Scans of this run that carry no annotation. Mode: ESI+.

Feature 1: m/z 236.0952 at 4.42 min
125.094 40
160.053 18
171.002 16
171.028 16
191.137 14
209.045 22
221.197 15
227.057 60
228.990 14
236.097 100

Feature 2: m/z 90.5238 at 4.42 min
79.016 100
79.906 16
88.003 28
88.022 59

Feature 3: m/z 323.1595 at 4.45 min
95.083 24
111.079 27
151.114 28
153.092 30
189.117 28
209.043 25
301.037 27
305.174 29
321.199 25
323.162 100

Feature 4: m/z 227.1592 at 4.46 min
95.086 17
123.110 12
151.109 12
175.150 21
193.158 15
203.109 19
207.094 12
211.129 26
211.171 12
227.160 100

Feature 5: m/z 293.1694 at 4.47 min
99.077 57
138.088 60
217.090 65
234.114 73
251.118 65
251.939 62
275.166 100
276.126 60
278.077 59
280.142 58

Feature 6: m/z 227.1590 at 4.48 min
127.108 28
151.087 29
175.145 36
185.099 29
196.111 28
203.108 48
209.144 36
211.134 72
213.114 27
227.163 100

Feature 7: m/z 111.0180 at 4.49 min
79.016 21
88.022 100
90.960 15
92.028 22
97.028 48
98.965 30
100.007 47
100.032 46
106.990 35
109.019 47

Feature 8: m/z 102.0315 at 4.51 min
79.015 100
80.019 25
80.031 3
84.955 47
88.021 95
97.029 62
100.007 7
100.031 16
102.033 17

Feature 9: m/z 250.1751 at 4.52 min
87.083 17
133.968 15
139.119 19
174.064 15
182.998 15
205.019 16
220.100 17
233.189 20
246.085 19
250.174 100

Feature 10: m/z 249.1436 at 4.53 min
125.099 20
202.103 27
205.028 21
219.112 22
220.100 19
228.105 24
236.098 24
237.105 19
243.060 28
249.144 100

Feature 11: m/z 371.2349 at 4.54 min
93.035 86
107.086 73
109.102 68
166.088 73
289.168 73
298.044 76
327.075 76
343.081 100
358.103 71
360.215 82

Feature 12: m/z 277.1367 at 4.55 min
164.066 23
184.090 24
196.197 23
199.104 24
200.091 25
215.179 27
227.121 27
241.087 29
256.104 23
277.140 100

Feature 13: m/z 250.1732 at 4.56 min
114.973 67
121.104 59
151.104 61
160.985 75
182.025 69
206.053 76
214.098 100
219.086 75
231.170 71
245.084 70

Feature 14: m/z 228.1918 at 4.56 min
81.069 64
95.082 54
109.098 63
140.079 54
148.054 58
177.052 56
191.175 68
193.163 63
212.174 84
228.193 100

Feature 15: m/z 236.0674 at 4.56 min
107.088 52
148.083 45
149.090 48
157.113 45
184.023 45
186.064 48
197.099 52
208.072 62
216.091 58
236.069 100

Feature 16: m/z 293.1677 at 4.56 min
107.068 37
158.104 40
199.124 38
232.115 48
235.139 62
242.071 39
249.186 100
264.115 41
277.212 64
282.161 41

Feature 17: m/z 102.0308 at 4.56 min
79.016 100
82.019 12
84.960 6
88.022 35
90.018 9
91.029 8
97.026 24
99.908 4
100.032 12

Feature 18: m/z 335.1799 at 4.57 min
123.079 17
185.123 17
223.167 17
224.110 16
262.111 17
274.198 19
275.125 20
330.884 16
333.140 20
335.183 100

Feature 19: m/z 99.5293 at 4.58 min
79.017 100
80.945 29
82.012 28
88.005 26
90.019 16
91.018 31
97.023 34

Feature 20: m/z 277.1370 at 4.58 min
102.062 19
118.044 26
147.077 21
160.055 20
203.021 20
215.062 21
231.133 25
238.178 36
257.073 32
277.140 100

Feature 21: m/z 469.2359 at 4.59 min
119.085 16
155.106 15
225.109 30
266.141 16
283.152 22
423.198 15
449.199 15
467.254 26
467.269 38
469.242 100

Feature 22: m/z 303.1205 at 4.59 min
125.097 18
132.054 14
148.987 100
188.070 14
216.065 16
254.095 16
267.103 15
279.109 15
283.155 14
293.107 15

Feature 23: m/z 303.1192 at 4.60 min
124.092 14
137.962 11
147.038 11
148.986 100
150.990 14
193.051 11
268.195 14
272.105 12
283.123 11
287.160 12

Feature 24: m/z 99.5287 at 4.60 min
86.999 18
88.003 83
88.020 100
90.926 50
97.026 81

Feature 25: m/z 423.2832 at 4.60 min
133.952 9
183.176 10
235.083 9
240.230 100
241.231 27
247.113 8
337.129 8
421.252 18
421.292 14
423.287 27

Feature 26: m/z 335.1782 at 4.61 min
119.085 34
181.124 32
196.071 28
227.063 36
275.154 30
305.174 30
319.219 34
327.666 33
333.201 45
335.183 100

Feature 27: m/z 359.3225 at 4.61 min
139.079 11
160.012 12
229.113 14
240.230 100
241.238 29
247.119 13
319.085 12
337.097 19
355.105 29
359.327 62

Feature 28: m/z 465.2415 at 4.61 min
149.102 19
207.093 18
217.122 17
240.108 17
267.128 17
307.152 17
429.668 19
463.229 47
463.271 37
465.246 100

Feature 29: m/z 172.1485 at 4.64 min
104.070 8
114.090 13
122.083 11
128.105 14
132.003 8
142.120 13
149.036 8
154.123 8
156.136 8
172.151 100

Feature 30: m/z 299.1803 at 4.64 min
83.083 12
95.081 22
101.063 13
135.115 12
155.145 12
162.027 13
240.238 12
257.248 20
282.162 12
299.182 100

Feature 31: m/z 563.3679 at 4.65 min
210.089 6
240.229 7
251.133 8
291.042 6
351.255 6
362.259 6
502.850 6
561.303 8
561.342 6
563.374 100

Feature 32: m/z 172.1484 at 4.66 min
100.075 13
101.025 13
104.069 14
122.085 13
128.104 14
132.005 32
135.083 15
150.014 12
168.137 13
172.150 100

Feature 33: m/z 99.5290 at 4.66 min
88.002 86
88.022 100
97.009 94

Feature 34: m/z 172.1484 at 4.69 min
78.995 25
125.092 20
125.127 23
129.113 21
132.000 45
133.018 23
148.020 23
150.012 42
168.203 29
172.150 100

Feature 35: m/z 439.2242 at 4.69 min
95.050 10
171.099 14
211.091 12
235.135 10
290.075 11
311.121 12
332.117 13
407.676 11
437.250 11
439.230 100

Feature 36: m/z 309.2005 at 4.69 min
117.084 41
165.097 39
211.114 39
211.161 39
273.191 41
288.145 41
292.120 43
298.161 41
307.187 56
309.204 100

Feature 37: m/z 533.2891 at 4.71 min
146.096 13
177.083 14
193.115 15
333.172 13
388.211 14
512.014 17
530.362 13
531.311 15
531.359 26
533.294 100

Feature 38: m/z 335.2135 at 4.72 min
107.080 27
133.096 29
298.240 28
314.175 31
317.216 42
325.127 33
327.201 29
333.171 30
333.199 34
335.217 100

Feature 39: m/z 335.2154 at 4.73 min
99.983 23
123.037 25
207.065 25
215.091 28
217.090 25
247.893 24
317.150 25
320.261 24
323.124 25
335.214 100

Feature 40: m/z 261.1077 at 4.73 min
80.947 96
97.063 75
170.043 95
220.044 76
221.108 69
224.027 81
225.026 94
236.156 70
241.767 100
245.137 78

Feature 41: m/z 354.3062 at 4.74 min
107.084 19
167.108 28
189.114 16
265.252 19
282.283 17
287.118 16
320.252 21
321.259 24
337.284 25
354.307 100

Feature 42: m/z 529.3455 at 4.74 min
135.078 16
163.111 17
197.076 15
237.933 16
305.143 17
493.334 16
513.276 27
526.309 26
527.334 29
529.341 100

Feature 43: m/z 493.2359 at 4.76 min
196.052 12
242.120 12
249.108 27
249.149 18
305.141 18
355.689 14
365.165 12
421.248 14
491.296 22
493.239 100

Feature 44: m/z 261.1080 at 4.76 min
142.078 78
158.104 67
167.105 65
171.109 67
199.090 89
229.092 63
233.034 88
234.093 100
242.120 68
252.062 67

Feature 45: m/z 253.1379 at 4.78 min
95.091 29
119.082 22
156.044 28
188.092 24
192.093 28
206.107 27
224.122 24
233.043 28
244.072 28
253.139 100

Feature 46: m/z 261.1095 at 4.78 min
139.009 65
153.021 66
173.073 100
176.062 80
183.074 87
221.120 66
230.097 68
232.084 83
253.052 87
253.103 68

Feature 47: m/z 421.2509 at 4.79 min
149.061 20
227.066 22
269.175 27
293.219 20
315.167 19
338.182 23
380.199 22
419.238 48
419.274 39
421.253 100

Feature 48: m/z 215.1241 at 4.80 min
98.025 16
105.054 100
106.059 16
123.068 15
151.074 17
166.062 15
182.068 17
197.009 14
197.151 21
215.126 26

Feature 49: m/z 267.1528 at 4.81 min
109.102 100
137.091 77
165.138 85
167.031 87
193.112 80
196.102 90
204.188 87
205.053 75
232.148 75
236.097 74

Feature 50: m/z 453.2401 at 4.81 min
129.088 15
171.135 14
335.177 15
369.165 15
387.114 16
435.255 14
451.231 26
451.263 20
451.292 19
453.244 100

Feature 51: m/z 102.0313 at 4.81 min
79.016 73
82.019 23
84.084 16
88.023 100
91.025 40
97.027 39
99.004 17
99.882 7
100.033 22

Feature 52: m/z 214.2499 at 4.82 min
105.051 15
121.102 4
139.122 4
158.026 4
172.079 5
177.165 4
180.152 4
184.057 5
202.102 4
214.252 100

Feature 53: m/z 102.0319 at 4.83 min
75.008 11
79.016 99
80.018 13
84.962 10
88.022 100
90.019 13
90.044 15
91.019 14
97.026 56
100.035 17

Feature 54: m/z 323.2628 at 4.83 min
99.081 11
137.063 10
155.113 11
191.112 10
234.177 10
252.074 11
262.214 31
301.130 11
321.196 16
323.264 100

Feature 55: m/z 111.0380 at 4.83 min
78.996 34
79.017 37
88.022 100
90.010 31
97.004 46
98.003 38
99.014 43
100.011 37
108.033 40
109.015 43

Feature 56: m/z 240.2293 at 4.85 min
105.030 3
158.077 4
165.168 4
177.165 3
211.071 4
217.054 3
221.096 4
221.149 5
233.113 3
240.232 100

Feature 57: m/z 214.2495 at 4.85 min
95.081 10
105.054 28
105.073 14
106.051 8
189.015 9
191.957 8
195.097 10
197.157 7
204.114 9
214.252 100

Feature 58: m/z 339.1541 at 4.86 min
143.093 15
165.053 14
174.053 14
295.045 14
303.165 15
319.677 14
320.215 14
337.107 22
337.231 41
339.155 100

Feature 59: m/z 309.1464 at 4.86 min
88.104 41
105.070 42
133.063 48
161.059 90
162.065 60
185.093 39
217.120 41
235.078 100
263.196 58
267.099 52

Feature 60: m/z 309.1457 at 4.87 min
107.052 19
133.062 20
137.059 20
161.054 22
162.067 41
229.088 28
235.075 36
267.100 22
291.196 20
309.149 100

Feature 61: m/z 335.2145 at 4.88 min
149.876 87
159.117 100
167.108 83
189.010 87
198.100 89
223.083 86
228.105 89
259.045 83
326.165 96
333.209 89

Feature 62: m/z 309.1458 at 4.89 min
137.057 71
142.047 61
162.078 61
171.080 61
251.187 72
259.083 58
275.206 100
291.192 66
293.183 85
293.213 82

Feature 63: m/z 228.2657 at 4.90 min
109.101 14
169.042 13
186.960 13
189.174 16
196.085 15
197.042 13
197.098 15
204.122 12
212.240 15
228.266 100

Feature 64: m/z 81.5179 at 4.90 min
79.017 100
79.513 49

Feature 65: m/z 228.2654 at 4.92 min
151.040 10
173.990 11
175.909 13
182.976 12
186.988 12
194.086 11
215.199 12
216.096 11
217.104 10
228.268 100

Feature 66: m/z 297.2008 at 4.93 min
168.937 46
193.069 58
200.046 46
205.139 44
208.959 44
215.021 48
254.126 44
279.229 100
286.133 42
290.133 41

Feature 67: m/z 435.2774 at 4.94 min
95.085 15
99.046 9
133.080 9
139.050 41
218.094 10
280.135 9
311.068 9
433.147 16
433.252 15
435.283 100

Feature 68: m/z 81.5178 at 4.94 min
79.016 100

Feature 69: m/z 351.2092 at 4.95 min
127.043 20
179.072 13
217.192 11
221.108 13
289.906 12
309.102 12
313.153 12
349.181 29
349.206 22
351.214 100

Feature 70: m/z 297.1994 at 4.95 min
95.085 43
123.115 100
133.062 60
203.109 45
245.093 43
275.133 55
279.233 64
280.256 70
281.229 45
297.200 67

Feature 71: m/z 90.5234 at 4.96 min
79.016 100
79.081 8
80.003 12
88.022 92

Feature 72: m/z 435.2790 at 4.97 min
139.050 52
140.053 15
153.985 15
235.086 14
307.125 15
358.001 19
417.259 20
424.212 17
433.260 28
435.283 100

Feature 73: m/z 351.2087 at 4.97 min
93.074 66
162.136 67
167.069 78
229.074 86
241.127 82
279.130 75
306.170 70
332.656 79
349.194 100
349.329 67

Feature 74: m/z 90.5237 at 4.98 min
79.016 100
79.053 20
79.180 18
79.521 42
79.769 7
88.021 50
90.525 33

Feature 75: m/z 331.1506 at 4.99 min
93.081 6
95.081 5
123.048 6
123.114 5
148.988 100
207.102 5
234.135 6
235.120 5
302.150 6
331.152 32

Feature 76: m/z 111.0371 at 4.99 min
79.019 33
88.024 100
91.979 33
97.024 42
99.008 35
99.866 14
100.013 49
100.035 51
108.013 31
109.021 40

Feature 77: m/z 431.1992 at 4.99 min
133.065 31
239.131 36
257.140 51
275.150 29
297.137 19
347.122 37
348.118 20
365.126 100
366.132 25
383.140 38

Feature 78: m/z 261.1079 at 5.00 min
109.110 11
119.089 17
126.098 20
165.130 16
187.110 15
196.174 22
213.056 22
219.109 18
250.122 21
261.111 100

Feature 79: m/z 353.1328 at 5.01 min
95.083 3
143.102 3
157.097 3
183.170 4
184.176 3
333.168 3
333.248 3
344.650 3
351.207 4
353.137 100

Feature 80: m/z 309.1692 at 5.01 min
81.069 12
95.084 27
97.098 9
99.115 10
109.100 27
135.117 11
153.094 8
183.173 100
184.176 20
195.164 8

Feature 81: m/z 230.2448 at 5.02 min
113.091 2
130.146 6
158.094 5
160.050 6
184.785 4
198.102 6
200.102 4
207.045 6
211.176 4
230.248 100

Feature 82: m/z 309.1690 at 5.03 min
81.067 8
85.099 9
95.084 29
97.101 16
109.099 21
123.115 14
165.161 9
183.173 100
184.175 18
293.212 9

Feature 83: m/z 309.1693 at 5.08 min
95.085 26
109.100 19
129.088 9
137.054 8
153.087 11
179.177 9
183.174 100
183.199 14
184.177 23
286.125 9

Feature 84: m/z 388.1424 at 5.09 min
148.991 14
239.133 63
257.140 60
258.147 11
275.154 40
347.117 32
365.132 100
366.136 29
367.127 15
383.140 51

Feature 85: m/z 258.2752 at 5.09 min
89.063 11
141.001 10
162.834 15
165.066 9
183.173 10
192.043 9
221.111 12
235.206 9
240.133 5
258.278 100

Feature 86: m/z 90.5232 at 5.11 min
79.019 39
79.310 29
88.021 100

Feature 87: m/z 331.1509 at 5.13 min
125.094 12
148.986 100
149.992 8
150.979 7
166.997 8
221.129 7
270.283 10
289.184 7
329.227 9
331.154 19

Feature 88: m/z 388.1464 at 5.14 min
136.918 57
172.946 48
257.145 36
275.151 50
323.117 37
341.126 100
359.138 94
364.146 36
365.131 58
383.140 38

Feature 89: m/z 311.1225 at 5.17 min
93.066 6
123.127 6
142.938 34
148.117 6
183.174 7
187.149 9
293.216 10
295.222 9
295.302 6
311.125 100

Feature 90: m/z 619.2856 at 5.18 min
168.108 10
183.175 13
217.106 11
311.129 15
352.288 11
353.135 100
353.281 9
354.146 28
355.132 15
617.403 11

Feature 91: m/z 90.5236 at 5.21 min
79.019 32
88.022 100
88.330 8
88.481 6
88.506 16

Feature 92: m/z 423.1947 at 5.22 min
127.036 2
139.913 2
165.138 2
186.947 2
223.134 2
264.163 2
317.305 2
415.136 2
421.259 3
423.200 100

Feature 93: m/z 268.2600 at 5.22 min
83.085 5
98.983 5
123.114 6
152.148 5
193.123 5
245.096 5
247.107 5
248.168 5
250.119 6
268.263 100

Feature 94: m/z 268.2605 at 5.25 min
133.103 11
160.045 10
169.051 21
178.051 11
211.201 9
236.088 10
245.094 13
249.176 11
257.102 12
268.263 100

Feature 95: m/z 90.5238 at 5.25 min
79.016 100
88.003 29
88.021 70

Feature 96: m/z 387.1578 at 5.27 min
136.922 40
154.933 37
172.945 34
275.153 34
305.109 41
323.117 40
341.133 100
342.130 49
359.143 55
365.129 71

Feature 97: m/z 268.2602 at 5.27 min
116.068 86
169.043 96
182.103 86
216.132 85
223.203 94
255.105 100
255.296 100
256.114 85
257.105 82
266.282 87

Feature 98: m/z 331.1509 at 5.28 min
109.102 27
139.114 21
148.986 100
163.073 22
189.008 22
281.052 25
290.228 22
294.274 22
298.159 24
329.361 57

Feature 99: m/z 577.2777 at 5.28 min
89.063 13
142.939 15
245.129 14
300.175 13
311.125 100
312.130 14
313.121 16
560.350 15
575.308 17
575.355 14

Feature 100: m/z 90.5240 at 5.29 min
79.016 46
84.953 27
88.022 100
88.106 17

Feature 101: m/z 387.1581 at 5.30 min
136.922 51
154.934 51
172.942 51
323.121 74
341.127 100
359.141 65
364.153 75
382.156 88
383.150 60
385.228 51

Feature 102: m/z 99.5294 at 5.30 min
88.020 97
90.004 79
91.025 100
91.082 19
97.009 62

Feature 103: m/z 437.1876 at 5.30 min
121.039 31
321.160 14
321.206 13
333.139 22
351.144 19
373.135 13
391.149 15
432.123 13
435.284 100
437.194 73

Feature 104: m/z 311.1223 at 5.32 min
142.938 14
149.100 6
265.106 6
268.257 7
276.093 6
291.178 6
292.193 7
293.212 5
309.207 10
311.125 100

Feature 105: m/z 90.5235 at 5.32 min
78.896 58
79.015 99
87.995 61
88.021 100
88.098 20

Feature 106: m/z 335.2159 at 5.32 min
119.087 9
148.983 7
177.136 8
195.103 9
197.042 9
257.073 10
324.675 9
333.125 8
333.220 12
335.218 100

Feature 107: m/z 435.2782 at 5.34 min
107.086 31
121.039 51
333.145 34
341.130 55
379.152 25
382.165 29
417.276 37
418.260 27
433.257 24
435.284 100

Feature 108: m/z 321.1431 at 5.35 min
151.070 28
152.067 26
169.069 28
176.082 33
180.099 28
185.092 39
216.117 28
235.085 34
305.272 26
321.146 100

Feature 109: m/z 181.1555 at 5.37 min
85.100 26
95.089 26
123.115 43
125.093 41
128.048 23
142.066 24
153.127 27
164.145 24
178.112 23
181.158 100

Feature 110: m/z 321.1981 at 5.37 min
95.083 17
176.085 23
185.096 18
190.112 21
221.126 16
237.093 19
300.196 17
301.691 16
311.153 17
321.203 100

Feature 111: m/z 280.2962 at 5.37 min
125.099 92
128.113 86
137.138 89
149.019 100
177.028 72
217.154 75
237.059 71
261.225 91
263.236 71
275.134 84

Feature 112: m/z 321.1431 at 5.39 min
125.933 13
136.046 10
176.085 12
178.117 10
201.114 12
202.100 10
251.140 9
270.165 11
301.092 14
321.145 100

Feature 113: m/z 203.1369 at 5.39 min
160.102 100
162.113 70
163.090 69
165.102 52
171.083 60
171.107 43
180.117 62
181.086 47
201.142 48
203.138 91

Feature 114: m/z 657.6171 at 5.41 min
227.128 10
242.284 8
268.263 74
269.264 26
270.265 8
329.315 100
330.316 16
639.379 7
655.346 12
655.386 7

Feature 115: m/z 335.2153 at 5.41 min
107.088 16
260.154 15
265.082 17
266.217 14
272.276 14
297.075 16
312.146 18
316.114 21
325.180 14
335.216 100

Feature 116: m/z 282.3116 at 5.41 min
88.025 9
93.064 8
123.110 8
203.140 6
243.226 9
251.127 9
260.129 7
266.267 7
271.062 8
282.313 100

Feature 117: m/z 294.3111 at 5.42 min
99.079 24
143.100 15
151.117 16
165.120 16
179.141 16
189.125 17
222.100 16
222.150 15
249.222 14
294.312 100

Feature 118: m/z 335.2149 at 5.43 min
107.080 15
109.097 15
171.119 13
172.131 12
225.169 12
263.119 14
282.194 13
291.154 14
314.792 12
335.218 100

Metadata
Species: Homo sapiens
MS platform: maXis
Material: hand skin swab
Method: maXis Impact, ESI positive
Time: 4 months after first collection (Time2)
Extract: ethanol-water (1:1)
Data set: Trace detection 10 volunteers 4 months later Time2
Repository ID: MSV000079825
